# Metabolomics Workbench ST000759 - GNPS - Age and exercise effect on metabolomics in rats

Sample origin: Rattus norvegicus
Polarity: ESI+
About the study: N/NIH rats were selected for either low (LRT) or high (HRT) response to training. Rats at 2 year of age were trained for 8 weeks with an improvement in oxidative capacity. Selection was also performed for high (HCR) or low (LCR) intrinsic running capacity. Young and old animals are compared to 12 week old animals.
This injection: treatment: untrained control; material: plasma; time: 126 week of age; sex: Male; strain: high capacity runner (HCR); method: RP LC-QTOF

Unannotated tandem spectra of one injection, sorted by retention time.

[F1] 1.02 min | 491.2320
59.065 17
105.111 3
371.208 3
409.162 12
431.021 7
431.116 3
432.221 43
435.172 5
491.234 100

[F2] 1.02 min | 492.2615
59.059 2
88.112 16
100.122 3
102.126 5
184.072 22
251.047 5
307.098 3
353.180 3
363.169 42
419.245 14
419.266 3
433.231 2
434.268 5
457.341 10
474.300 7
475.217 9
475.255 12
475.293 61
492.257 100

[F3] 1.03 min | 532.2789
89.061 3
100.112 8
121.065 5
133.088 8
165.089 6
177.112 5
209.117 6
221.140 4
233.191 7
277.213 11
403.229 21
433.176 7
473.206 9
515.356 64
532.279 100

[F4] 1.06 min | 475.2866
59.063 8
60.067 3
88.114 3
111.044 3
119.085 31
120.088 12
133.064 3
135.079 3
136.084 3
200.113 4
261.112 10
262.114 15
263.126 10
264.133 5
306.186 3
307.110 3
317.118 8
363.175 5
378.327 5
398.205 8
414.955 4
416.211 7
419.235 5
440.247 49
457.272 3
458.257 6
458.281 3
475.282 100

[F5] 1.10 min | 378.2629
83.087 11
100.113 100
279.097 5
378.263 75

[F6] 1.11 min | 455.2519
59.064 54
438.352 3
455.254 100

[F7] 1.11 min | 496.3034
83.087 7
100.114 100
119.087 9
184.074 25
185.075 6
186.077 8
197.191 5
263.128 35
397.200 55
478.310 6
478.329 5

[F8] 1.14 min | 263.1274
55.059 5
69.037 6
82.998 48
83.049 9
85.030 4
95.051 4
101.008 71
104.991 13
107.083 6
113.058 6
119.085 8
129.051 8
133.066 17
135.077 4
143.018 22
143.054 100
161.070 6
203.074 37
203.111 70
245.225 6
263.126 75

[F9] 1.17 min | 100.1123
53.043 8
55.056 100
83.087 81
100.114 80

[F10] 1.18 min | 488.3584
89.064 3
107.087 2
119.086 12
121.065 3
133.063 15
133.085 4
135.082 5
159.117 2
165.093 5
177.120 5
209.116 4
231.103 5
233.118 5
233.195 2
249.111 18
277.219 8
291.152 3
309.177 4
337.170 6
359.208 24
415.210 24
425.221 2
471.271 11
471.330 50
488.355 100

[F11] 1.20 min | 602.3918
184.072 14
526.328 6
544.337 100
602.389 14

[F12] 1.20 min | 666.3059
104.108 3
367.190 10
487.182 2
503.179 5
520.326 2
520.353 5
547.223 2
550.259 10
584.294 2
604.348 2
606.281 34
666.304 100

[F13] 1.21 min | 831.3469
104.108 10
435.155 100
520.337 18
521.340 12
542.330 18
543.331 27
544.326 50
568.344 9
583.303 9
590.307 6
616.169 6
668.196 30
771.243 5
771.307 32

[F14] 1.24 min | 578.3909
184.073 13
502.328 6
520.339 100
578.390 14

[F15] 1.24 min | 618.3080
104.107 3
162.948 1
282.044 1
319.194 5
439.195 1
443.189 2
455.185 4
499.215 3
500.150 1
502.245 1
502.263 4
506.731 1
520.340 1
558.285 16
559.166 2
616.340 1
618.305 100

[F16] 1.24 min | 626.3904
184.073 9
550.323 6
568.339 100
626.387 14

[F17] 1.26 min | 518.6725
88.116 22
119.089 32
124.999 20
184.073 79
313.276 93
313.293 21
455.177 100
471.273 38

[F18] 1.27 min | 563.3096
104.108 6
133.068 1
184.072 1
240.099 3
260.127 1
343.190 3
367.197 1
443.262 1
455.168 1
479.191 6
481.201 2
483.248 1
499.217 1
502.324 1
503.170 1
503.185 3
523.219 1
526.300 1
526.321 4
533.777 4
533.803 1
544.348 1
550.260 1
550.334 5
558.268 1
559.315 1
561.512 2
563.313 100

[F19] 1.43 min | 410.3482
89.062 13
133.086 17
151.093 3
177.112 7
239.148 67
339.235 5
349.165 6
350.170 20
393.321 85
410.349 100

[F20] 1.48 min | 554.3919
184.073 19
478.327 8
496.338 100
554.392 13

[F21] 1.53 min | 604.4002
184.073 8
528.347 10
546.354 100

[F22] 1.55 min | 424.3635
89.062 14
98.983 4
133.087 18
155.013 22
177.113 8
195.121 7
239.149 96
253.256 7
407.255 53
407.336 54
424.360 100

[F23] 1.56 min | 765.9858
459.247 25
518.321 100
765.980 22

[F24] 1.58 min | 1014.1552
459.246 33
518.321 100
519.323 18
1014.150 86

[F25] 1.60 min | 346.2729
98.986 10
115.124 4
131.088 3
133.100 1
145.104 1
147.118 2
170.026 1
170.065 2
174.992 6
175.150 2
176.989 6
180.016 3
185.137 2
194.029 2
196.037 2
214.049 6
240.028 4
242.003 1
251.004 7
252.997 7
284.016 10
285.995 4
286.069 2
302.031 7
328.012 5
329.004 29
329.259 2
346.275 100

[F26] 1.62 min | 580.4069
184.074 20
504.341 6
522.355 100

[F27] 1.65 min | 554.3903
184.074 13
478.330 8
496.339 100
554.391 14

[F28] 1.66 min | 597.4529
104.108 4
184.072 11
477.234 7
478.323 4
496.339 100
497.342 5
498.349 8
510.359 6
580.162 5

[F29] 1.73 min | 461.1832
119.086 18
120.090 7
205.045 5
223.056 14
241.063 4
271.205 4
281.180 86
299.201 21
321.034 15
335.167 7
341.201 29
341.242 11
343.191 24
377.097 10
401.144 26
401.192 40
401.262 18
405.115 8
405.136 7
405.171 4
416.216 17
433.143 29
433.164 14
461.184 100

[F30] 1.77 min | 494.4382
88.113 33
104.108 3
132.142 2
184.074 4
229.004 6
231.017 5
283.165 10
379.106 2
413.093 4
435.152 5
435.184 5
437.191 3
438.177 3
452.165 6
459.339 12
477.199 4
477.217 8
477.281 5
494.440 100
